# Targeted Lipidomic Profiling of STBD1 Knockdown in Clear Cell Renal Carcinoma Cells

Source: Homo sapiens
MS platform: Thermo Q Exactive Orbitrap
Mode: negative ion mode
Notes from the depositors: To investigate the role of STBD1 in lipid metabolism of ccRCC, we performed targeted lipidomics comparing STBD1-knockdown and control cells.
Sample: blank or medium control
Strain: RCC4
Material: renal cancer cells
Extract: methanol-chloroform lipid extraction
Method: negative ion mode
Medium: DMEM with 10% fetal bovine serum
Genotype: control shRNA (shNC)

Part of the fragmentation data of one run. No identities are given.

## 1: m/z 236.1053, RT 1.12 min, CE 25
236.106 100
200.850 11
190.928 9
172.175 9
168.027 43
146.937 19
131.040 8
123.945 9
103.919 41
102.946 8
87.923 10

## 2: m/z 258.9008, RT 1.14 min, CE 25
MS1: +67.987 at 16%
200.858 100
99.924 18

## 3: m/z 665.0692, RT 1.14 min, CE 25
665.068 100
647.087 7
275.202 7
228.183 7
186.122 7

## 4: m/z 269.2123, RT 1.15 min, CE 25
269.212 100
238.075 9
76.031 8

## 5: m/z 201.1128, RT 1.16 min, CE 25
201.113 10
100.924 6
99.924 100

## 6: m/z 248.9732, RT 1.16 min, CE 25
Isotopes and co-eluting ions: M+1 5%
249.026 1
249.016 1
248.973 100
248.919 1

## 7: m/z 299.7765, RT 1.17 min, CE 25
299.776 100
265.127 6
235.802 6
199.851 48

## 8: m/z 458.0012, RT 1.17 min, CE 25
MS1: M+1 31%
413.002 100
369.013 55
264.521 33
233.715 29
159.310 31
78.125 28

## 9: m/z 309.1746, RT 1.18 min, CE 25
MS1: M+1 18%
309.175 100
304.771 13
283.321 10
273.845 11
81.892 12

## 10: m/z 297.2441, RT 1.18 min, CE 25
297.243 100
97.479 24

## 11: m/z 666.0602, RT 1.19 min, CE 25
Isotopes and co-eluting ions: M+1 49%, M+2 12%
666.060 100
636.061 1

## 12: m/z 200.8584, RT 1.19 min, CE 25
200.859 100
139.112 1
99.924 19

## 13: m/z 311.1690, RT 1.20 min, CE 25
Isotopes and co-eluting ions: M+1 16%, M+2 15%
311.169 100
287.762 5
174.956 14
115.920 4

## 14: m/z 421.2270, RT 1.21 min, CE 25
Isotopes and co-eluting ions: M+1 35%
421.228 68
386.120 26
291.965 26
271.249 26
117.993 24
80.963 100

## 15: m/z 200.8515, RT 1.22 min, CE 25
99.924 100

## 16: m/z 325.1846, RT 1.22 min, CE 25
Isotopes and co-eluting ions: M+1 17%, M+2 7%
325.184 100
117.504 2
97.479 3
86.205 2
85.312 2
83.050 2
76.240 2

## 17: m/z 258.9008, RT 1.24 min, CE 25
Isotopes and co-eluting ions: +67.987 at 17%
200.858 100
99.924 19

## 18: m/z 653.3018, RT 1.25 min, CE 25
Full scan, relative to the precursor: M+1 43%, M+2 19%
653.302 100
585.659 7
421.086 7
243.176 7

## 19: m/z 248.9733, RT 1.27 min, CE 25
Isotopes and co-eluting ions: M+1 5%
249.027 1
249.016 1
248.973 100
248.919 1

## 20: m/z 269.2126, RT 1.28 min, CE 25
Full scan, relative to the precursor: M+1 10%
269.212 100
222.411 11
217.029 9
200.881 10
140.482 10
128.691 10
97.480 12

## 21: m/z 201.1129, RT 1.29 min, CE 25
201.113 9
100.925 5
99.924 100

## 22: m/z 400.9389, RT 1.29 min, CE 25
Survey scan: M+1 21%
288.138 32
174.116 28
115.919 100
112.984 39

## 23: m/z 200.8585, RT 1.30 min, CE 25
200.859 100
99.924 19

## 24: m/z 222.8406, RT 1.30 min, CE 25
222.841 100
199.851 36
99.924 18
98.971 1

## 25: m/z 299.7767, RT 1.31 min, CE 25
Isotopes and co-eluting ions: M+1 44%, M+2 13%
299.777 100
258.517 8
199.851 48
81.699 10
77.784 9

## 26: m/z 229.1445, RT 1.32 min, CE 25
229.145 90
200.851 20
199.851 100
184.863 40
125.872 28
115.919 16
99.924 46
78.957 14

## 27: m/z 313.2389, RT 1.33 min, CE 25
313.238 55
200.858 22
182.062 14
144.923 56
119.130 16
116.918 15
115.919 100
100.932 45
75.010 14
75.007 53

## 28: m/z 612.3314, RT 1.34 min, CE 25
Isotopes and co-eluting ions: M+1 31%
156.833 53
143.267 54
97.477 100
95.798 51

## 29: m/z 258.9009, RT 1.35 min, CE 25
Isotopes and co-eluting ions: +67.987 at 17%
200.858 100
99.924 18

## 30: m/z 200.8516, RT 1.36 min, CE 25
99.924 100

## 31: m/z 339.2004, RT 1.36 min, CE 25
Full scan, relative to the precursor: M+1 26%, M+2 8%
339.200 100
220.847 18
210.120 3
158.975 5
156.980 6
115.919 5
113.925 6

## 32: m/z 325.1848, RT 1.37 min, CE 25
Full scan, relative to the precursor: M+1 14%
325.184 100
199.852 8
92.938 7

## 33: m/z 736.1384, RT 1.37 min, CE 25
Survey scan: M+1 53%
736.132 100
576.932 63
330.305 27
324.877 26
287.332 22

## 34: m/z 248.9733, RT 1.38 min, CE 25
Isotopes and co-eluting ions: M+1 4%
249.027 1
249.016 1
248.973 100
248.919 1

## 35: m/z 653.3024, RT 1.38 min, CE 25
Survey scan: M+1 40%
653.302 100
648.493 11
646.016 9
487.220 8
414.741 8
323.330 12

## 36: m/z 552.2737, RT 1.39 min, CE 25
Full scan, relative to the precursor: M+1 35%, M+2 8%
528.101 39
410.552 38
327.233 100
272.563 35
143.560 33
137.156 34
100.552 44
97.324 33
84.602 31

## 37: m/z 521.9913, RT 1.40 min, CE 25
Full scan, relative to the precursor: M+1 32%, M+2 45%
476.992 45
438.682 15
333.088 14
254.936 100
152.995 24

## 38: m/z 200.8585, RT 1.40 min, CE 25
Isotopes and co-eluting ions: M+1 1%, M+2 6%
200.859 100
139.112 1
99.924 21

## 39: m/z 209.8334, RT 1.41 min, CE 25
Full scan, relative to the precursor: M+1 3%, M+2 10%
184.558 29
165.844 56
159.860 25
127.869 100
106.155 27
97.478 34

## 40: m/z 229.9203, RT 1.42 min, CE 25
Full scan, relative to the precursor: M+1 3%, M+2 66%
215.846 22
201.867 19
200.852 36
184.922 20
183.855 19
181.912 15
181.897 67
168.929 15
157.863 40
125.872 100
115.919 24
99.924 31

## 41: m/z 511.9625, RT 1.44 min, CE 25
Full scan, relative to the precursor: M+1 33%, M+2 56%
511.963 100
242.234 37
134.097 26
100.144 28

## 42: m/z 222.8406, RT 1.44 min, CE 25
222.840 100
199.850 38
99.925 22

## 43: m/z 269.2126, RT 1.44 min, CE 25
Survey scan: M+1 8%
269.212 100
245.849 9
129.935 10
128.591 9
122.695 9
109.776 8
102.271 10
97.479 28
95.748 9
77.489 8

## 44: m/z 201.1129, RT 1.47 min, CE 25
201.113 13
139.112 4
100.924 5
99.924 100

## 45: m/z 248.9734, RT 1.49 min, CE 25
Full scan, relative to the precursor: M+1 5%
249.026 1
249.016 1
248.973 100
248.919 1

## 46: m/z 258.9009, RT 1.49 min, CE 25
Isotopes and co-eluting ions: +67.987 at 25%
200.858 100
99.924 16

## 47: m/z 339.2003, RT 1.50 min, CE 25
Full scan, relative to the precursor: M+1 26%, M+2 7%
339.200 100
220.846 15
158.976 5
156.981 5
115.920 6
113.925 8

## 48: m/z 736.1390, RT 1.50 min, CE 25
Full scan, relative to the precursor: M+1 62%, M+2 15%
736.135 100
531.316 11
193.002 11
154.741 12
100.558 10
97.477 16
80.762 12

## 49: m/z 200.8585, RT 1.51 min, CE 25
200.859 100
139.112 1
115.920 1
99.924 21

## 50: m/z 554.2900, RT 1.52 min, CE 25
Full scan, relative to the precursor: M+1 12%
431.024 28
388.158 26
329.249 100
274.153 24

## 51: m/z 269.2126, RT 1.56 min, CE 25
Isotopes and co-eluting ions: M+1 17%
269.212 100
200.881 10

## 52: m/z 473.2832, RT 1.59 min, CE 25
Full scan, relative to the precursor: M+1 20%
473.283 100
237.839 5
182.697 5
141.987 5
120.712 5
97.479 7

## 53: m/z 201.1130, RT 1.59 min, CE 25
201.113 17
183.103 3
139.112 6
115.920 5
100.924 5
99.924 100

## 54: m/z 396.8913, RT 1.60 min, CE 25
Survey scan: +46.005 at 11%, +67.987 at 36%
388.972 42
192.928 55
146.922 100
97.476 38
81.474 39

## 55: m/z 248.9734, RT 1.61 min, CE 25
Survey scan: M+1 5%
249.026 1
249.016 1
248.973 100
248.919 1

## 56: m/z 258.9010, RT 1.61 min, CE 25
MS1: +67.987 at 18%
200.858 100
99.924 18

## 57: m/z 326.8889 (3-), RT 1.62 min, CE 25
894.227 33
736.769 29
542.973 33
222.841 81
190.929 34
165.912 27
158.975 97
146.938 54
144.923 65
115.919 100
100.932 54
97.481 39
97.475 43
92.713 29

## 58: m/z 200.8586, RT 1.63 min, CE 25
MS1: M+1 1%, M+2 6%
200.859 100
139.112 1
115.919 1
99.924 20

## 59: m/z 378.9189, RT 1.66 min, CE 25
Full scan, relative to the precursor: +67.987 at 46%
296.975 28
248.550 22
174.955 100
124.937 25
97.479 40
95.170 21

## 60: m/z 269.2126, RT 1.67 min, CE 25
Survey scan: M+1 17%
269.212 100
126.953 7

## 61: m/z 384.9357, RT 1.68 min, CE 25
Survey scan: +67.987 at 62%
254.193 24
217.088 26
168.004 25
112.984 100

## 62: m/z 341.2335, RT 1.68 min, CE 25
334.335 3
297.243 17
274.828 4
222.840 100
199.850 6
158.974 49
115.919 53
100.932 27
99.924 8
75.007 4

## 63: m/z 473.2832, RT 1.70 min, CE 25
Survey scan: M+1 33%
473.283 100
356.158 4
252.023 4
226.275 4
221.939 4
78.046 4

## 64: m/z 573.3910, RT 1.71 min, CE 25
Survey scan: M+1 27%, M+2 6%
513.368 40
501.195 3
487.508 3
288.293 100
242.079 3

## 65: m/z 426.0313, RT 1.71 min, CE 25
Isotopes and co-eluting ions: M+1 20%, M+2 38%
426.031 100
234.102 11

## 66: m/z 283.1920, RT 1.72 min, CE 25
283.191 100
177.903 22
97.030 27

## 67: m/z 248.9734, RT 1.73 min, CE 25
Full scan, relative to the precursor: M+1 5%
249.027 1
249.016 1
248.973 100
248.919 1

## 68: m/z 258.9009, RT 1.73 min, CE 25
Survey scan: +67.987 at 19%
200.858 100
99.924 15

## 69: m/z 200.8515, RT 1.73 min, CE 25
183.103 3
143.108 4
139.112 9
115.920 5
99.924 100
75.007 3

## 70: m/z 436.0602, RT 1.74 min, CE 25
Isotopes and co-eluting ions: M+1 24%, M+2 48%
436.057 24
391.060 100
346.577 18
278.638 21
149.780 20
123.564 22
99.733 22
97.480 23
95.421 21

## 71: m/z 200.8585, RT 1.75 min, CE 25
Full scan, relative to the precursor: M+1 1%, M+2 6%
200.859 100
139.112 1
115.919 1
99.924 20
97.028 1
75.007 1

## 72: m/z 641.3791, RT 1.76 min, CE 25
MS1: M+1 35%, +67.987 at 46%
635.899 12
245.943 11
112.984 100
97.480 13
82.816 11

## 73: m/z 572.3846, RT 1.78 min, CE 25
512.363 75
287.287 100
258.582 6
224.070 10
213.513 6
166.368 6
97.480 13

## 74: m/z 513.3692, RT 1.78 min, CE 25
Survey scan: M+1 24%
513.369 28
288.293 100
224.069 10

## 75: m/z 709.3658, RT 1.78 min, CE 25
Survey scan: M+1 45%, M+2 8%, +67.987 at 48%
494.733 7
280.233 6
180.974 6
169.875 8
112.984 100
101.087 6
84.945 6

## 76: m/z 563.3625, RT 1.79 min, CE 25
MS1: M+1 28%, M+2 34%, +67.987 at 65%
545.846 59
288.294 100
229.863 54
157.122 43
134.837 52
95.860 56
95.128 50

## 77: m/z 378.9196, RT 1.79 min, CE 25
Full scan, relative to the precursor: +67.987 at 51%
286.927 18
251.063 17
209.237 17
198.169 16
174.955 100
171.124 18

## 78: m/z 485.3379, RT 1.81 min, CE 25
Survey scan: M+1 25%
485.338 15
288.293 100
288.259 4
214.048 3

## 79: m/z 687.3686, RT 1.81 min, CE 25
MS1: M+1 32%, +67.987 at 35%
408.164 8
395.401 9
243.161 8
210.956 9
196.189 7
158.975 100
125.074 9
115.919 88
100.932 26

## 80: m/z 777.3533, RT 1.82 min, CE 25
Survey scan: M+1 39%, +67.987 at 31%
477.337 6
374.261 6
322.677 6
230.196 5
200.909 6
180.972 7
123.865 6
115.836 6
112.984 100
82.926 5

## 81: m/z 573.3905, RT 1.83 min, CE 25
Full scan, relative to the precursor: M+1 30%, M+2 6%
513.369 81
288.293 100
224.069 9

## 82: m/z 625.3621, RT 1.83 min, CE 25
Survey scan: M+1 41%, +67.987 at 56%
195.728 9
114.217 7
97.476 34
96.968 100
96.958 18
78.957 13

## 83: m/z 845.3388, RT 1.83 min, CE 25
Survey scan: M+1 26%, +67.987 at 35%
266.121 12
248.961 22
248.910 17
180.973 17
112.984 100

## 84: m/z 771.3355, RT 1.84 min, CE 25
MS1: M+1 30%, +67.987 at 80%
657.738 16
557.050 20
548.234 17
174.956 100
138.945 15
97.924 15

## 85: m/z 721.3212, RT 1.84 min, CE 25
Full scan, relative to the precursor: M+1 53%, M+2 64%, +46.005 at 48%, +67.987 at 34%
345.017 50
248.733 50
146.923 100
127.782 38
116.532 40
97.481 56
97.475 54
78.218 46

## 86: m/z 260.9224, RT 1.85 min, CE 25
202.857 64
187.097 100
158.925 35
147.021 29
146.923 34
125.096 45

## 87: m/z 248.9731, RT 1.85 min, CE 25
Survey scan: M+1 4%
249.027 1
249.016 1
248.973 100
248.919 1

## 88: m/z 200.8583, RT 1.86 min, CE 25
200.859 100
183.103 2
157.087 2
143.107 3
139.112 7
139.076 2
99.924 21
97.028 2
82.873 2
75.007 4

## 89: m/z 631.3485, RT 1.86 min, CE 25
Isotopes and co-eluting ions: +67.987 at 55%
466.056 14
435.862 13
399.354 13
248.034 12
235.768 13
137.837 14
136.999 12
102.956 100
92.096 11

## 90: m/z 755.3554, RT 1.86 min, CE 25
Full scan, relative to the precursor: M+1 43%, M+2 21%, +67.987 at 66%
220.018 18
158.975 100
115.919 30
100.932 25

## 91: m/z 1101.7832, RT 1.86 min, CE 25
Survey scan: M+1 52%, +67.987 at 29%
1087.483 12
1041.771 11
542.810 13
513.369 100
288.293 46
92.064 10
87.050 9
